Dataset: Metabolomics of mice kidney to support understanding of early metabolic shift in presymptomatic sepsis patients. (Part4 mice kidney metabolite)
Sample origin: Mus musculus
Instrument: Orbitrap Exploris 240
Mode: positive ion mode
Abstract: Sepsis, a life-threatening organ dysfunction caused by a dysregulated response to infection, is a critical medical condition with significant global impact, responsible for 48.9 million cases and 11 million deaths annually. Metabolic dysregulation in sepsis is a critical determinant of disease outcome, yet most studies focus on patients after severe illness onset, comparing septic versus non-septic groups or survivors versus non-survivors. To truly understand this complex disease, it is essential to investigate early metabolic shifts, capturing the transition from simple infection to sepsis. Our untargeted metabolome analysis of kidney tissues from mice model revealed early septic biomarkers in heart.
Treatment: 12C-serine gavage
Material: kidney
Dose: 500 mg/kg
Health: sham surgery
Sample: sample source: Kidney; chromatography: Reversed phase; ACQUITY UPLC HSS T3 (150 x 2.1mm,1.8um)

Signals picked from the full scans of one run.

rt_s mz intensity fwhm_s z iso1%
344 233.150 5.9e5 3 - -
344 186.136 5.8e5 3 - -
344 306.197 4.8e5 3 2 37
344 571.357 4.0e5 3 - -
344 546.793 3.1e5 3 2 70
344 104.071 3.0e5 3 - -
344 379.234 2.4e5 3 - -
344 373.281 8.4e5 4 1 19
344 69.045 6.3e5 17 - -
344 268.127 5.4e5 3 - -
344 229.118 4.8e5 3 - -
344 228.069 3.0e5 3 - -
344 603.799 2.1e5 2 - -
344 315.109 2.0e5 3 - -
344 228.134 1.8e5 3 - -
344 421.255 1.7e5 3 - -
345 256.850 7.8e5 3 3 41
345 300.202 3.7e5 3 - -
345 406.717 3.1e5 3 - -
345 714.488 2.6e5 3 1 40
345 585.809 2.4e5 3 2 54
345 380.193 2.0e5 3 - -
345 413.607 1.9e5 3 - -
345 283.175 1.8e5 3 - -
346 505.256 5.9e5 3 2 43
346 494.766 4.8e5 3 - -
346 558.325 2.5e5 3 - -
346 552.966 2.1e5 3 3 123
346 585.375 1.9e5 3 - -
346 540.801 1.7e5 3 2 68
346 281.150 1.3e6 3 1 16
346 430.230 7.8e5 3 2 45
346 504.282 4.1e5 3 1 28
346 664.786 3.9e5 4 2 89
346 474.258 2.5e5 3 2 46
346 304.187 2.1e5 3 - -
346 346.222 1.9e5 3 - -
347 261.145 1.1e6 3 1 11
347 401.287 7.8e5 3 - -
347 279.134 4.0e5 5 - -
347 391.212 3.0e5 3 - -
347 302.160 2.6e5 3 - -
347 395.229 2.6e5 4 - -
347 412.711 2.5e5 3 - -
347 595.325 2.5e5 3 - -
347 350.153 2.4e5 3 - -
347 292.131 1.7e5 3 - -
348 282.142 1.4e6 4 1 11
348 258.074 1.3e6 3 - -
348 184.097 1.0e6 3 - -
348 493.148 4.4e5 3 - -
348 423.224 4.4e5 3 1 40
348 395.193 4.0e5 3 - -
348 290.171 3.7e5 3 - -
348 417.174 3.6e5 3 - -
348 221.116 3.2e5 3 - -
348 598.308 3.1e5 3 2 64
348 444.245 2.6e5 3 - -
348 450.767 2.6e5 3 2 36
348 354.729 2.3e5 3 - -
348 629.670 2.2e5 4 3 110
348 116.034 2.0e5 3 - -
348 312.154 1.9e5 3 - -
348 422.246 1.8e5 3 - -
348 246.114 1.8e5 3 - -
348 240.079 1.3e6 3 1 12
348 449.783 6.4e5 3 2 51
348 269.159 5.2e5 5 1 10
348 120.081 5.0e5 6 - -
348 309.156 3.0e5 3 - -
348 300.192 2.9e5 3 - -
348 591.300 2.8e5 3 2 66
348 554.625 2.6e5 3 3 102
348 312.130 2.2e5 3 - -
348 509.259 2.0e5 3 - -
348 479.783 1.7e5 3 - -
348 750.377 1.7e5 3 - -
348 259.105 1.7e5 3 - -
349 206.139 1.3e6 3 1 9
349 517.276 9.5e5 3 2 54
349 179.070 9.4e5 3 - -
349 516.755 4.3e5 3 2 42
349 136.076 3.5e5 3 - -
349 427.583 2.9e5 3 3 68
349 311.160 2.9e5 3 - -
349 579.344 2.8e5 2 2 73
349 104.053 2.7e5 3 - -
349 228.121 2.2e5 3 - -
349 640.871 2.0e5 3 - -
349 350.174 1.8e5 3 - -
349 526.262 1.8e5 3 - -
350 221.170 9.7e5 3 2 23
350 360.213 5.8e5 3 - -
350 404.193 3.7e5 3 - -
350 288.192 3.0e5 4 - -
350 467.348 2.4e5 2 - -
350 189.123 1.5e6 3 1 9
350 143.118 4.5e5 3 - -
350 659.373 3.2e5 3 - -
350 476.266 2.8e5 3 - -
350 211.105 2.7e5 3 - -
350 366.219 2.6e5 3 - -
350 383.190 2.5e5 3 - -
350 297.145 2.3e5 3 - -
350 362.132 1.9e5 3 - -
350 340.150 1.7e5 3 - -
351 223.108 1.7e6 3 1 10
351 247.129 6.9e5 3 - -
351 373.256 4.2e5 5 - -
351 559.284 4.2e5 3 1 29
351 501.314 4.1e5 3 - -
351 354.195 3.8e5 3 - -
351 361.208 3.6e5 3 - -
351 581.265 3.3e5 3 - -
351 104.071 3.2e5 5 - -
351 572.259 3.2e5 3 2 65
351 300.155 3.1e5 3 - -
351 551.250 1.9e5 3 - -
351 643.828 1.8e5 3 - -
351 684.326 1.7e5 3 - -
352 157.133 7.9e5 3 - -
352 299.190 7.5e5 3 2 30
352 607.331 3.9e5 3 2 68
352 458.309 3.9e5 4 1 27
352 274.176 3.6e5 3 - -
352 373.244 2.8e5 3 - -
352 624.305 1.9e5 4 2 48
352 87.044 8.5e5 3 - -
352 145.086 5.8e5 3 - -
352 101.023 4.6e5 3 - -
352 155.031 4.2e5 3 - -
352 133.049 3.9e5 3 - -
352 423.235 3.9e5 3 - -
352 185.128 3.8e5 3 - -
352 127.075 2.2e5 3 - -
352 83.085 1.8e5 3 - -
352 296.158 1.8e5 3 - -
353 255.132 1.3e6 4 1 9
353 290.171 1.2e6 3 - -
353 312.153 1.1e6 3 - -
353 300.217 9.3e5 3 - -
353 502.298 5.5e5 3 - -
353 599.831 3.8e5 3 2 56
353 389.239 2.3e5 3 - -
353 559.784 2.2e5 3 - -
353 729.762 2.0e5 3 3 70
353 187.144 1.7e5 3 - -
354 522.304 1.2e6 3 1 26
354 256.850 9.1e5 3 3 47
354 215.139 8.7e5 3 - -
354 261.655 3.3e5 3 - -
354 326.169 3.2e5 4 - -
354 306.145 3.2e5 3 - -
354 692.373 2.9e5 3 1 37
354 659.823 2.6e5 3 2 82
354 375.260 1.8e5 5 - -
354 86.096 1.3e6 2 - -
354 331.198 8.8e5 3 - -
354 679.347 4.8e5 3 2 76
354 281.099 3.9e5 3 - -
354 353.180 3.8e5 3 - -
354 359.229 3.6e5 3 - -
354 269.160 3.5e5 3 - -
354 333.192 3.2e5 3 1 26
354 393.213 2.7e5 3 - -
354 595.302 2.4e5 3 2 55
354 563.286 2.4e5 3 - -
355 407.185 1.5e6 3 1 19
355 253.128 1.2e6 3 1 10
355 369.175 4.9e5 3 - -
355 347.193 4.6e5 4 - -
355 453.234 4.2e5 3 3 68
355 314.716 3.5e5 3 - -
355 270.155 2.9e5 3 - -
355 245.149 2.7e5 3 - -
355 663.353 2.7e5 3 3 88
356 350.171 7.9e5 3 - -
356 509.955 7.0e5 3 3 87
356 393.727 6.5e5 3 2 43
356 499.254 5.9e5 5 1 22
356 242.666 5.5e5 3 - -
356 276.181 4.5e5 3 - -
356 451.259 3.3e5 3 2 36
356 258.170 3.3e5 3 - -
356 589.109 3.0e5 3 - -
356 85.065 2.7e5 3 - -
356 308.197 2.4e5 3 - -
356 414.235 2.4e5 4 - -
356 315.713 2.1e5 3 - -
356 484.324 2.1e5 3 - -
356 457.775 1.8e5 3 - -
356 268.184 4.7e5 3 - -
356 659.853 4.0e5 3 2 80
356 784.808 3.7e5 3 3 126
356 345.145 3.2e5 3 - -
356 159.102 3.0e5 3 - -
356 585.374 2.7e5 5 1 32
356 264.188 2.6e5 2 - -
356 588.858 2.4e5 3 - -
357 253.152 9.1e5 3 - -
357 393.266 8.4e5 3 2 45
357 552.969 6.6e5 3 3 90
357 237.123 5.2e5 3 - -
357 313.122 5.2e5 3 1 14
357 386.213 5.1e5 3 2 39
357 278.117 3.8e5 3 - -
357 474.754 3.0e5 3 - -
357 300.099 2.4e5 3 - -
357 394.744 2.3e5 3 - -
357 755.412 2.2e5 3 - -
357 451.230 2.2e5 3 - -
357 428.287 2.1e5 3 - -
357 388.219 2.1e5 3 - -
357 596.318 2.0e5 3 - -
357 175.123 1.8e5 3 - -
358 288.192 1.2e6 3 1 12
358 526.361 4.9e5 3 2 60
358 199.144 4.0e5 3 - -
358 310.174 3.9e5 3 - -
358 344.227 3.1e5 3 - -
358 426.235 2.7e5 3 - -
358 735.390 2.0e5 3 - -
358 673.969 1.9e5 3 - -
358 361.198 9.1e5 3 - -
358 336.203 7.6e5 3 - -
358 293.190 7.1e5 5 2 31
358 406.243 5.5e5 3 - -
358 246.145 5.2e5 3 - -
358 831.421 4.8e5 3 1 37
358 680.292 3.4e5 3 - -
358 709.855 3.2e5 3 2 72
358 460.276 2.2e5 3 - -
358 416.214 2.1e5 3 - -
358 853.403 2.1e5 3 1 39
358 425.251 1.9e5 3 - -
359 335.188 7.6e5 3 2 26
359 473.573 4.8e5 3 3 80
359 429.243 4.7e5 3 3 68
359 283.126 4.6e5 3 - -
359 542.293 2.9e5 3 - -
359 443.790 2.8e5 3 2 64
359 542.043 2.7e5 3 - -
359 467.961 2.6e5 3 3 91
359 601.335 2.5e5 4 1 31
359 722.053 2.4e5 3 3 147
359 488.320 2.1e5 2 - -
359 165.112 2.1e5 4 - -
359 610.320 2.0e5 3 - -
359 541.792 1.9e5 3 - -
360 254.094 1.3e6 3 - -
360 462.238 1.2e6 3 - -
360 255.132 8.0e5 3 - -
360 658.341 8.0e5 3 3 113
360 643.360 5.9e5 3 2 86
360 256.091 4.0e5 3 - -
360 215.139 2.9e5 3 - -
360 574.309 2.5e5 3 2 66
360 332.218 2.3e5 3 - -
360 120.065 2.0e5 3 - -
360 188.092 2.0e5 3 - -
360 364.755 1.5e6 3 2 44
360 256.175 9.7e5 3 - -
360 133.086 7.4e5 3 - -
360 274.212 5.7e5 2 - -
360 251.106 4.9e5 3 - -
360 661.877 4.7e5 3 - -
360 446.243 4.6e5 3 2 36
360 651.013 3.9e5 3 3 94
360 476.625 3.3e5 3 3 64
360 533.258 2.7e5 3 - -
360 177.112 2.5e5 3 - -
360 714.434 2.1e5 3 - -
360 496.241 1.8e5 3 - -
360 386.244 1.8e5 3 - -
361 267.134 1.2e6 3 - -
361 219.134 8.0e5 3 - -
361 317.179 6.9e5 3 3 62
361 538.810 6.6e5 3 2 59
361 359.229 5.6e5 3 - -
361 304.187 4.2e5 3 - -
361 229.118 3.4e5 3 - -
361 381.211 3.3e5 3 - -
361 326.169 3.1e5 4 - -
361 269.111 3.1e5 2 - -
361 201.123 2.4e5 3 - -
362 302.207 7.8e5 3 - -
362 677.012 5.4e5 3 3 86
362 351.243 3.8e5 4 3 78
362 719.049 2.9e5 3 3 141
362 616.667 2.6e5 3 3 98
362 401.287 2.6e5 4 - -
362 325.089 2.6e5 3 - -
362 171.113 2.2e5 3 - -
362 324.190 1.8e5 4 - -
362 375.767 1.7e5 3 - -
362 648.688 1.7e5 4 - -
362 373.245 1.1e6 3 1 17
362 296.158 4.7e5 3 - -
362 636.892 3.9e5 3 2 61
362 581.870 2.8e5 3 - -
362 455.741 2.6e5 3 - -
362 424.930 2.1e5 3 - -
362 534.320 1.8e5 3 - -
363 421.219 7.7e5 3 2 41
363 451.267 7.1e5 3 - -
363 292.133 6.6e5 3 - -
363 771.154 4.3e5 3 2 66
363 257.093 4.2e5 3 - -
363 104.053 3.8e5 3 - -
363 553.299 3.2e5 3 2 104
363 570.348 3.1e5 3 - -
363 455.264 2.8e5 3 - -
363 388.232 2.7e5 3 - -
363 432.240 2.1e5 3 - -
363 306.179 1.7e5 4 - -
364 822.736 9.5e5 3 3 129
364 502.786 8.4e5 3 2 45
364 260.161 7.6e5 3 - -
364 456.767 4.8e5 3 2 51
364 617.554 4.8e5 3 - -
364 619.300 4.8e5 2 - -
364 771.405 4.2e5 3 - -
364 313.186 3.6e5 5 - -
364 442.757 3.6e5 2 - -
364 453.259 3.5e5 2 1 25
364 317.147 3.3e5 3 - -
364 116.071 3.2e5 31 - -
364 643.341 3.0e5 3 - -
364 527.816 2.7e5 3 - -
364 819.449 2.5e5 3 - -
364 398.738 2.3e5 3 2 39
364 770.903 2.2e5 3 - -
364 682.394 1.8e5 3 2 59
364 606.877 1.6e6 3 2 64
364 244.154 9.9e5 3 - -
364 404.921 5.6e5 3 - -
364 687.712 4.3e5 3 3 125
364 536.828 4.1e5 3 2 58
364 803.729 3.9e5 3 3 114
364 135.102 3.7e5 7 - -
364 467.189 3.4e5 3 - -
364 516.286 2.9e5 3 - -
364 469.278 2.3e5 3 - -
364 679.022 2.3e5 5 3 96
364 356.211 2.2e5 3 - -
364 383.190 2.0e5 3 - -
364 553.651 2.0e5 3 - -
364 157.083 1.9e5 5 - -
364 535.802 1.7e5 3 2 67
365 302.111 9.9e5 3 - -
365 447.738 8.5e5 3 2 57
365 656.391 6.9e5 3 2 76
365 605.693 6.7e5 3 3 92
365 263.103 4.2e5 3 - -
365 527.219 3.7e5 3 2 57
365 417.565 3.5e5 2 - -
365 515.282 3.4e5 3 - -
365 537.265 3.4e5 3 - -
365 361.208 3.2e5 4 - -
365 513.309 2.6e5 3 - -
365 407.265 2.6e5 3 - -
366 511.250 1.6e6 3 2 51
366 571.286 9.2e5 3 2 67
366 609.848 8.2e5 3 2 60
366 386.719 6.9e5 3 2 39
366 614.342 5.7e5 3 3 94
366 336.159 5.5e5 3 - -
366 625.844 4.5e5 3 - -
366 349.697 4.0e5 3 - -
366 377.186 3.6e5 3 - -
366 408.217 3.1e5 3 - -
366 514.627 2.8e5 3 - -
366 489.266 2.7e5 3 - -
366 304.150 2.1e5 3 - -
366 437.238 2.0e5 3 - -
366 187.108 2.0e5 4 - -
366 599.391 1.6e6 3 1 38
366 274.213 1.4e6 3 - -
366 332.218 8.1e5 3 - -
366 316.127 3.6e5 3 - -
366 388.255 2.8e5 3 - -
366 507.246 2.8e5 2 - -
366 213.160 2.4e5 6 - -
366 223.117 2.2e5 8 - -
366 684.028 1.9e5 3 - -
367 601.331 8.3e5 3 2 51
367 359.265 8.3e5 3 - -
367 206.045 7.9e5 3 - -
367 700.691 5.3e5 3 3 94
367 574.329 4.9e5 3 2 58
367 276.181 4.2e5 3 - -
367 117.091 2.9e5 7 - -
367 261.145 2.8e5 3 - -
367 113.096 2.8e5 5 - -
367 458.263 2.0e5 5 - -
367 687.348 1.8e5 4 - -
367 243.085 1.7e5 3 - -
368 393.221 1.4e6 3 2 38
368 502.290 1.1e6 3 - -
368 223.108 9.6e5 3 - -
